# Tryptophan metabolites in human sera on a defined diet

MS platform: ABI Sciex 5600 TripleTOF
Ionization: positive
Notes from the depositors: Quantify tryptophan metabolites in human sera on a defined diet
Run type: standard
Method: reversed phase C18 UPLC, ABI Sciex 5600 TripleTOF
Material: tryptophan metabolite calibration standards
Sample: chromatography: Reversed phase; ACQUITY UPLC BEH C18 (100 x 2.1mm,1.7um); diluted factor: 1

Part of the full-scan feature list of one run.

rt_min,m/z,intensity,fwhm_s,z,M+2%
10.27,144.012,1.1e2,34,-,-
10.27,268.136,1.1e2,25,-,-
10.27,139.976,1.0e2,18,-,-
10.27,149.075,9.2e1,14,-,-
10.27,215.915,7.9e1,32,-,-
10.27,137.977,7.8e1,32,-,-
10.27,323.188,6.8e1,30,-,-
10.27,144.081,6.2e1,25,-,-
10.31,158.099,9.2e1,30,-,-
10.31,311.186,8.0e1,14,-,-
10.31,135.093,5.9e1,23,-,-
10.31,204.990,5.5e1,18,-,-
10.35,235.197,2.1e2,28,-,-
10.35,257.168,1.9e2,23,-,-
10.35,243.914,1.9e2,21,-,-
10.35,303.922,1.9e2,28,-,-
10.35,107.095,1.7e2,16,-,-
10.35,413.321,1.5e2,62,-,-
10.35,358.247,1.5e2,18,-,-
10.35,195.124,1.5e2,39,-,-
10.35,258.918,1.4e2,55,-,-
10.35,221.179,1.4e2,51,-,-
10.35,171.097,1.4e2,16,-,-
10.35,174.098,1.3e2,11,-,-
10.35,246.891,1.3e2,32,-,-
10.35,279.196,1.2e2,11,-,-
10.35,169.105,1.2e2,14,-,-
10.35,351.221,1.1e2,23,-,-
10.35,184.905,1.1e2,51,-,-
10.35,383.348,1.1e2,11,-,-
10.35,392.341,1.1e2,16,-,-
10.35,233.107,1.1e2,14,-,-
10.35,151.938,1.1e2,30,-,-
10.35,185.138,9.9e1,9,-,-
10.35,133.114,9.9e1,18,-,-
10.35,133.041,9.9e1,28,-,-
10.35,181.142,9.0e1,14,-,-
10.35,143.951,8.0e1,64,-,-
10.35,219.923,7.5e1,44,-,-
10.35,115.087,6.8e1,28,-,-
